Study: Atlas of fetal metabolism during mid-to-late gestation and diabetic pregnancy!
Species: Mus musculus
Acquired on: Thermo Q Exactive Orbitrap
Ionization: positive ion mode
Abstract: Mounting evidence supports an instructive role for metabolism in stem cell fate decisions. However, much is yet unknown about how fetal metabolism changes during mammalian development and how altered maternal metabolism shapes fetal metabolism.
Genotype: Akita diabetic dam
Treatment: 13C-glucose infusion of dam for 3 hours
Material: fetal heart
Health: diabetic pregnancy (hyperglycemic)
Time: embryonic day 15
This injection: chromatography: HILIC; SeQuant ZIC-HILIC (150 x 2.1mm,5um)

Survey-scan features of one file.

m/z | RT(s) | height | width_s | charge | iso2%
146.1652 | 312 | 2.6e4 | 86 | - | -
274.1758 | 312 | 2.4e4 | 102 | - | -
286.1588 | 312 | 2.1e4 | 35 | - | -
820.2639 | 312 | 1.7e4 | 13 | - | -
205.0868 | 315 | 4.2e4 | 35 | - | -
473.2059 | 315 | 3.5e4 | 44 | - | -
244.1178 | 315 | 2.5e4 | 140 | - | -
227.1138 | 315 | 2.4e4 | 44 | - | -
231.1162 | 315 | 1.6e4 | 44 | - | -
132.0656 | 318 | 1.0e5 | 28 | - | -
114.0552 | 318 | 9.6e4 | 28 | - | -
256.2632 | 318 | 8.0e4 | 32 | - | -
120.0657 | 318 | 5.6e4 | 82 | - | -
491.2164 | 318 | 4.9e4 | 41 | - | -
184.0716 | 318 | 3.2e4 | 25 | - | -
197.0589 | 318 | 2.3e4 | 25 | - | -
238.1283 | 318 | 2.3e4 | 41 | - | -
203.1026 | 318 | 2.2e4 | 76 | - | -
205.1310 | 318 | 2.2e4 | 12 | - | -
129.0660 | 318 | 2.2e4 | 47 | - | -
171.1380 | 318 | 2.1e4 | 38 | - | -
212.3417 | 318 | 1.5e4 | 34 | - | -
198.1124 | 318 | 1.3e4 | 53 | - | -
339.0585 | 318 | 1.2e4 | 12 | - | -
185.1648 | 321 | 2.0e5 | 28 | 1 | -
139.0501 | 321 | 1.6e5 | 28 | - | -
299.3053 | 321 | 1.6e5 | 28 | - | -
332.1464 | 321 | 1.5e5 | 16 | - | -
205.0821 | 321 | 1.2e5 | 28 | - | -
245.0159 | 321 | 1.2e5 | 41 | - | -
213.1231 | 321 | 1.1e5 | 85 | 1 | -
217.0680 | 321 | 1.1e5 | 25 | - | -
217.1182 | 321 | 7.8e4 | 35 | - | -
297.2898 | 321 | 7.7e4 | 28 | - | -
284.2945 | 321 | 6.9e4 | 28 | - | -
278.2477 | 321 | 6.3e4 | 28 | - | -
266.1232 | 321 | 5.6e4 | 47 | - | -
504.3233 | 321 | 5.5e4 | 13 | - | -
512.0992 | 321 | 5.2e4 | 31 | - | -
221.0919 | 321 | 5.1e4 | 28 | - | -
192.1595 | 321 | 4.6e4 | 16 | - | -
538.0953 | 321 | 4.5e4 | 31 | - | -
483.1190 | 321 | 4.1e4 | 16 | - | -
162.1124 | 321 | 3.6e4 | 38 | - | -
367.1503 | 321 | 3.4e4 | 22 | - | -
404.2063 | 321 | 3.4e4 | 31 | - | -
310.1489 | 321 | 2.8e4 | 16 | - | -
808.5826 | 321 | 2.6e4 | 53 | - | -
260.9899 | 321 | 2.6e4 | 34 | - | -
237.0867 | 321 | 2.5e4 | 19 | - | -
759.5707 | 321 | 2.3e4 | 38 | - | -
616.0722 | 321 | 2.2e4 | 38 | - | -
236.1126 | 321 | 2.0e4 | 69 | - | -
191.0550 | 321 | 2.0e4 | 19 | - | -
807.5711 | 321 | 1.8e4 | 28 | - | -
282.2214 | 321 | 1.6e4 | 50 | - | -
761.5872 | 321 | 1.5e4 | 28 | - | -
432.1689 | 321 | 1.5e4 | 19 | - | -
157.0608 | 324 | 1.8e5 | 22 | - | -
130.1591 | 324 | 1.5e5 | 25 | - | -
212.1117 | 324 | 1.3e5 | 25 | - | -
301.0111 | 324 | 9.1e4 | 35 | - | -
261.1442 | 324 | 8.4e4 | 28 | - | -
152.0472 | 324 | 7.7e4 | 231 | - | -
838.2030 | 324 | 7.4e4 | 31 | 1 | -
327.0075 | 324 | 7.0e4 | 41 | - | -
322.0520 | 324 | 6.4e4 | 22 | - | -
201.0816 | 324 | 5.8e4 | 16 | - | -
382.2001 | 324 | 5.8e4 | 147 | - | -
212.0114 | 324 | 5.8e4 | 48 | - | -
382.0923 | 324 | 5.5e4 | 19 | - | -
450.0961 | 324 | 4.8e4 | 28 | - | -
200.9747 | 324 | 4.4e4 | 10 | - | -
177.0757 | 324 | 3.9e4 | 22 | - | -
455.1801 | 324 | 3.9e4 | 25 | - | -
244.0746 | 324 | 3.6e4 | 19 | - | -
418.1638 | 324 | 3.4e4 | 22 | - | -
342.2019 | 324 | 2.8e4 | 63 | - | -
182.0481 | 324 | 2.7e4 | 22 | - | -
320.1101 | 324 | 2.7e4 | 16 | - | -
401.2473 | 324 | 2.5e4 | 223 | - | -
287.0152 | 324 | 2.4e4 | 22 | - | -
406.1813 | 324 | 2.3e4 | 44 | - | -
164.0669 | 324 | 2.2e4 | 194 | - | -
290.0721 | 324 | 2.0e4 | 16 | - | -
152.0931 | 324 | 2.0e4 | 56 | - | -
420.1973 | 324 | 1.9e4 | 44 | - | -
186.0761 | 324 | 1.7e4 | 53 | - | -
252.1078 | 324 | 1.6e4 | 34 | - | -
232.1178 | 324 | 1.5e4 | 38 | - | -
169.1335 | 324 | 1.4e4 | 47 | - | -
158.0964 | 324 | 1.3e4 | 28 | - | -
186.1489 | 324 | 1.3e4 | 16 | - | -
371.1573 | 327 | 2.3e5 | 22 | 1 | -
348.1414 | 327 | 2.1e5 | 16 | 1 | -
239.0078 | 327 | 1.9e5 | 28 | - | -
279.0293 | 327 | 1.9e5 | 22 | - | -
212.0613 | 327 | 1.9e5 | 76 | 1 | -
212.0865 | 327 | 1.8e5 | 38 | - | -
212.0844 | 327 | 1.8e5 | 50 | - | -
